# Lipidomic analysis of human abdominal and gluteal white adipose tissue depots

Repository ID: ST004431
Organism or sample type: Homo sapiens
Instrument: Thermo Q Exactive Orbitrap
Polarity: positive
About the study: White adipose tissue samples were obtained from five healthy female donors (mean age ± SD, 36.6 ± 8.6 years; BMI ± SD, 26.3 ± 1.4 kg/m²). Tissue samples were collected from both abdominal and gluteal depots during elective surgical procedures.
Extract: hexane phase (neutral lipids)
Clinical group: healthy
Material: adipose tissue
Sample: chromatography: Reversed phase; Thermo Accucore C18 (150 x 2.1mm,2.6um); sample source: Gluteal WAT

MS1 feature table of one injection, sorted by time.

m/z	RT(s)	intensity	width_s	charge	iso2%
868.8531	1957	2.1e5	11	-	-
304.1548	1957	2.1e5	100	-	-
261.1109	1957	2.1e5	74	-	-
284.3317	1957	1.7e5	40	-	-
457.2773	1957	1.5e5	21	-	-
651.3364	1957	1.4e5	196	-	-
319.2250	1957	1.1e5	188	-	-
289.1786	1957	1.1e5	263	-	-
340.2938	1957	9.5e4	24	-	-
446.8886	1960	1.4e6	11	-	-
378.9009	1960	1.1e6	11	-	-
514.8764	1960	9.3e5	11	-	-
582.8635	1960	8.1e5	11	-	-
273.1678	1960	7.1e5	27	-	-
650.8512	1960	7.0e5	11	-	-
786.8262	1960	5.6e5	11	-	-
718.8388	1960	5.2e5	11	-	-
351.0999	1960	4.5e5	27	-	-
854.8133	1960	4.1e5	11	-	-
922.8019	1960	3.3e5	8	-	-
800.8632	1960	2.6e5	11	-	-
255.9785	1960	2.5e5	8	-	-
739.8358	1960	2.2e5	8	-	-
807.8229	1960	1.8e5	11	-	-
317.1155	1960	1.7e5	74	-	-
257.1367	1960	1.7e5	32	-	-
271.1892	1960	1.5e5	154	-	-
261.1314	1960	1.2e5	19	-	-
315.1784	1960	1.2e5	19	-	-
748.8573	1960	1.2e5	13	-	-
300.8959	1962	1.4e6	16	-	-
368.8834	1962	1.3e6	16	-	-
436.8714	1962	1.3e6	16	-	-
504.8591	1962	1.0e6	16	-	-
572.8468	1962	8.5e5	13	-	-
640.8341	1962	6.7e5	13	-	-
708.8216	1962	5.4e5	13	-	-
776.8088	1962	4.5e5	13	-	-
844.7958	1962	3.8e5	13	-	-
912.7835	1962	3.6e5	11	-	-
272.9450	1962	3.4e5	27	-	-
399.1789	1962	1.9e5	19	-	-
452.8454	1962	1.4e5	16	-	-
917.7994	1962	1.1e5	116	-	-
408.9203	1965	2.4e5	24	-	-
340.9300	1965	1.8e5	175	-	-
544.8956	1965	1.6e5	19	-	-
612.8830	1965	1.4e5	13	-	-
816.8453	1965	1.0e5	13	-	-
860.7712	1965	8.7e4	13	-	-
588.8206	1965	8.5e4	13	-	-
476.9084	1968	1.8e5	21	-	-
646.7903	1968	1.3e5	13	-	-
714.7787	1968	1.2e5	11	-	-
252.1601	1968	8.6e4	43	-	-
252.1237	1968	6.3e4	33	-	-
293.1748	1968	5.6e4	95	-	-
374.8401	1970	2.7e5	19	-	-
442.8280	1970	2.5e5	19	-	-
510.8160	1970	2.1e5	16	-	-
578.8036	1970	1.6e5	16	-	-
550.8528	1970	1.4e5	16	-	-
254.1394	1970	1.3e5	52	-	-
686.8273	1970	7.4e4	11	-	-
516.7724	1970	7.1e4	11	-	-
647.2110	1970	6.1e4	24	-	-
306.8524	1973	4.0e5	19	-	-
414.8775	1973	1.4e5	19	-	-
482.8652	1973	1.1e5	16	-	-
448.7845	1973	9.0e4	11	-	-
647.0107	1973	8.3e4	25	-	-
620.5949	1973	8.2e4	16	-	-
634.8180	1973	7.7e4	13	-	-
488.8226	1973	7.2e4	11	-	-
322.8264	1973	7.0e4	14	-	-
638.4058	1973	6.6e4	27	-	-
664.6205	1973	6.5e4	33	-	-
571.7000	1973	5.4e4	14	-	-
656.0169	1973	5.1e4	19	-	-
278.2201	1973	4.3e4	62	-	-
272.2308	1973	4.0e4	46	-	-
284.8706	1976	3.0e5	25	-	-
424.8979	1976	2.0e5	22	-	-
278.9016	1976	1.7e5	24	-	-
498.8422	1976	1.6e5	19	-	-
346.8893	1976	1.5e5	22	-	-
404.8203	1976	1.5e5	19	-	-
566.8298	1976	1.2e5	16	-	-
426.8024	1976	1.1e5	16	-	-
622.8960	1976	8.3e4	43	-	-
638.2052	1976	7.7e4	22	-	-
572.7865	1976	7.5e4	14	-	-
615.7254	1976	7.4e4	73	-	-
682.2315	1976	6.9e4	33	-	-
420.8343	1976	6.8e4	14	-	-
664.8216	1976	6.6e4	35	-	-
586.2074	1976	6.0e4	35	-	-
699.8416	1976	5.0e4	60	-	-
697.5824	1976	4.4e4	119	-	-
262.8886	1979	2.4e5	30	-	-
430.8545	1979	2.3e5	22	-	-
436.8110	1979	1.5e5	25	-	-
382.8381	1979	1.3e5	22	-	-
352.8458	1979	1.1e5	19	-	-
504.7990	1979	1.0e5	19	-	-
615.5585	1979	7.3e4	44	-	-
691.0368	1979	6.8e4	25	-	-
544.8360	1979	6.4e4	19	-	-
645.0761	1979	6.2e4	113	-	-
538.8788	1979	5.7e4	16	-	-
330.8635	1979	5.4e4	19	-	-
708.8479	1979	5.4e4	44	-	-
637.7382	1979	5.3e4	52	-	-
691.2373	1979	4.9e4	35	-	-
690.8339	1979	4.7e4	19	-	-
593.8799	1979	4.6e4	38	-	-
898.7880	1979	3.6e4	38	-	-
476.8484	1981	8.5e4	25	-	-
470.8919	1981	7.3e4	25	-	-
601.0502	1981	6.6e4	68	-	-
593.7127	1981	6.4e4	30	-	-
270.9717	1981	5.8e4	22	-	-
717.4529	1981	5.5e4	38	-	-
510.7554	1981	5.3e4	11	-	-
628.8003	1981	5.2e4	14	-	-
378.8407	1981	4.8e4	27	-	-
368.8231	1984	2.2e5	33	-	-
402.9035	1984	1.1e5	49	-	-
420.7843	1984	8.2e4	30	-	-
498.7821	1984	6.5e4	49	-	-
608.2207	1984	5.6e4	62	3	-
726.2578	1984	5.5e4	44	-	-
717.6528	1984	5.2e4	52	-	-
251.1648	1984	4.7e4	71	-	-
540.7349	1984	4.3e4	14	-	-
414.8175	1984	4.1e4	16	-	-
346.8411	1987	1.2e5	36	-	-
560.8127	1987	9.1e4	27	-	-
600.8832	1987	7.4e4	52	3	-
398.8025	1987	7.0e4	43	-	-
566.7695	1987	5.9e4	22	-	-
630.2336	1987	5.7e4	71	-	-
482.8053	1987	4.8e4	14	-	-
417.8479	1987	3.9e4	30	-	-
310.8530	1987	3.7e4	27	-	-
713.6136	1987	3.3e4	22	-	-
334.9156	1990	1.2e5	71	-	-
408.8606	1990	8.0e4	27	-	-
586.3755	1990	5.9e4	25	-	-
381.8991	1990	4.4e4	33	-	-
532.4231	1990	3.5e4	38	-	-
430.7938	1992	1.2e5	54	-	-
280.9938	1992	4.0e4	30	-	-
307.9547	1995	6.0e4	60	-	-
578.8698	1995	5.6e4	36	-	-
766.6934	1995	4.6e4	73	-	-
357.9558	1995	4.5e4	41	-	-
284.9387	1995	4.1e4	38	-	-
666.9221	1995	4.0e4	25	-	-
606.8059	1995	4.0e4	19	-	-
314.2332	1995	3.8e4	84	-	-
372.3113	1995	3.4e4	22	-	-
464.8743	1998	7.4e4	68	-	-
403.8328	1998	6.3e4	62	-	-
644.9090	1998	5.7e4	79	-	-
538.8160	1998	5.3e4	81	-	-
532.8624	1998	4.9e4	46	-	-
297.8981	2001	1.3e5	71	-	-
630.4013	2001	7.2e4	57	-	-
326.9859	2001	5.4e4	60	-	-
313.9112	2001	4.4e4	35	-	-
460.3285	2001	3.5e4	24	-	-
358.2227	2001	3.4e4	24	-	-
292.9427	2003	6.2e4	73	-	-
300.0248	2003	6.0e4	60	-	-
546.8659	2003	4.7e4	46	-	-
279.0329	2003	4.5e4	43	-	-
735.0633	2003	4.3e4	35	-	-
456.9442	2003	4.3e4	43	-	-
735.2637	2003	4.2e4	16	-	-
362.2544	2003	3.7e4	59	-	-
659.7519	2006	4.4e4	41	-	-
348.9200	2008	5.3e4	78	-	-
486.8083	2011	4.2e4	52	-	-
260.0019	2011	3.8e4	27	-	-
527.8346	2011	3.6e4	30	-	-
274.9756	2014	5.5e4	97	-	-
376.8718	2014	4.6e4	54	-	-
370.9155	2014	4.2e4	51	-	-
436.9296	2014	4.2e4	35	-	-
282.2514	2014	3.5e4	16	-	-
410.9513	2014	3.4e4	38	-	-
593.5454	2017	7.0e4	63	-	-
367.9645	2017	6.8e4	60	-	-
445.9607	2017	4.5e4	51	-	-
542.8233	2017	4.4e4	41	-	-
726.5891	2017	3.8e4	54	-	-
459.8477	2017	3.7e4	41	-	-
314.1967	2017	3.7e4	68	-	-
311.1860	2017	3.3e4	62	-	-
